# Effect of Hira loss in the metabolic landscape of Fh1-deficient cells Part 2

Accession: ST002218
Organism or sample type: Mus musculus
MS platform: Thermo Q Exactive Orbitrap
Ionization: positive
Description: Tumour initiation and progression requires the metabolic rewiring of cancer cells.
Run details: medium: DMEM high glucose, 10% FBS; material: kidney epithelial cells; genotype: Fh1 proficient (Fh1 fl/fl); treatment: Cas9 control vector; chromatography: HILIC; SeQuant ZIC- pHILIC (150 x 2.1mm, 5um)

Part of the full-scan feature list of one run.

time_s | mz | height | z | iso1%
685 | 548.171 | 7.1e5 | - | -
685 | 325.113 | 5.4e5 | - | -
685 | 536.166 | 2.4e5 | - | -
687 | 456.201 | 5.5e5 | - | -
687 | 606.248 | 3.6e5 | - | -
687 | 285.119 | 3.2e5 | - | -
687 | 158.154 | 2.4e5 | - | -
687 | 219.098 | 2.2e5 | - | -
687 | 106.050 | 2.2e5 | - | -
687 | 115.075 | 1.0e5 | - | -
688 | 365.105 | 7.2e5 | - | -
688 | 513.139 | 5.2e5 | - | -
688 | 830.777 | 4.6e5 | - | -
688 | 767.105 | 3.7e5 | - | -
688 | 222.029 | 2.5e5 | - | -
688 | 204.087 | 2.3e5 | - | -
689 | 264.048 | 1.8e5 | - | -
690 | 113.107 | 6.3e5 | - | -
690 | 90.091 | 4.5e5 | - | -
690 | 767.335 | 3.0e5 | - | -
690 | 100.076 | 2.6e5 | - | -
690 | 95.060 | 2.5e5 | - | -
690 | 101.071 | 1.6e5 | - | -
690 | 628.230 | 1.6e5 | - | -
692 | 417.143 | 8.4e5 | - | -
692 | 831.114 | 8.0e5 | - | -
692 | 212.084 | 5.9e5 | - | -
692 | 400.244 | 5.0e5 | 1 | 26
692 | 212.078 | 3.0e5 | - | -
692 | 196.080 | 2.5e5 | - | -
692 | 247.092 | 2.3e5 | - | -
692 | 166.086 | 2.2e5 | - | -
692 | 296.116 | 2.1e5 | - | -
692 | 164.067 | 2.1e5 | - | -
692 | 831.615 | 1.4e5 | - | -
693 | 473.138 | 3.1e5 | - | -
693 | 184.039 | 2.3e5 | - | -
693 | 576.193 | 2.0e5 | - | -
694 | 610.232 | 1.1e6 | 1 | 26
694 | 270.148 | 4.8e5 | - | -
694 | 298.096 | 4.5e5 | - | -
694 | 192.032 | 3.0e5 | - | -
694 | 123.040 | 2.6e5 | - | -
695 | 348.070 | 1.1e6 | 1 | 14
695 | 271.103 | 4.9e5 | - | -
695 | 410.129 | 4.3e5 | - | -
695 | 282.118 | 4.2e5 | - | -
695 | 74.060 | 2.0e5 | - | -
695 | 332.185 | 1.9e5 | - | -
695 | 84.044 | 1.6e5 | - | -
697 | 88.076 | 6.4e5 | - | -
697 | 227.064 | 4.8e5 | - | -
697 | 188.055 | 3.9e5 | - | -
697 | 531.137 | 3.8e5 | - | -
697 | 246.108 | 2.9e5 | - | -
697 | 142.050 | 1.7e5 | - | -
698 | 98.984 | 1.2e6 | - | -
698 | 173.021 | 9.7e5 | - | -
698 | 489.115 | 9.6e5 | - | -
698 | 378.069 | 5.3e5 | - | -
698 | 141.113 | 3.6e5 | - | -
698 | 355.011 | 2.4e5 | - | -
698 | 365.207 | 1.6e5 | - | -
698 | 210.170 | 1.6e5 | - | -
698 | 191.128 | 1.6e5 | - | -
698 | 357.008 | 1.6e5 | - | -
698 | 89.071 | 1.5e5 | - | -
698 | 112.087 | 1.4e5 | - | -
698 | 212.059 | 1.4e5 | - | -
698 | 431.197 | 1.2e5 | - | -
698 | 351.041 | 1.2e5 | - | -
698 | 329.160 | 1.2e5 | - | -
698 | 146.027 | 1.0e5 | - | -
699 | 423.182 | 7.9e5 | 1 | 20
699 | 416.169 | 5.4e5 | - | -
699 | 830.861 | 4.8e5 | - | -
699 | 302.063 | 2.5e5 | - | -
699 | 246.079 | 2.3e5 | - | -
699 | 212.112 | 2.1e5 | - | -
699 | 228.037 | 1.5e5 | - | -
699 | 122.096 | 1.3e5 | - | -
699 | 277.199 | 1.1e5 | - | -
700 | 442.185 | 1.2e6 | 1 | 18
700 | 184.087 | 6.1e5 | - | -
700 | 414.163 | 3.0e5 | - | -
700 | 132.102 | 2.0e5 | - | -
700 | 86.096 | 1.7e5 | - | -
700 | 402.143 | 1.5e5 | - | -
700 | 112.051 | 1.3e5 | - | -
700 | 127.087 | 1.1e5 | - | -
702 | 779.345 | 1.7e5 | - | -
702 | 137.079 | 1.2e5 | - | -
702 | 116.107 | 1.1e5 | - | -
702 | 239.149 | 1.1e5 | - | -
703 | 831.364 | 3.9e5 | - | -
703 | 203.223 | 1.8e5 | - | -
703 | 145.133 | 1.5e5 | - | -
703 | 112.112 | 1.4e5 | - | -
704 | 445.165 | 8.2e5 | - | -
704 | 767.105 | 3.9e5 | - | -
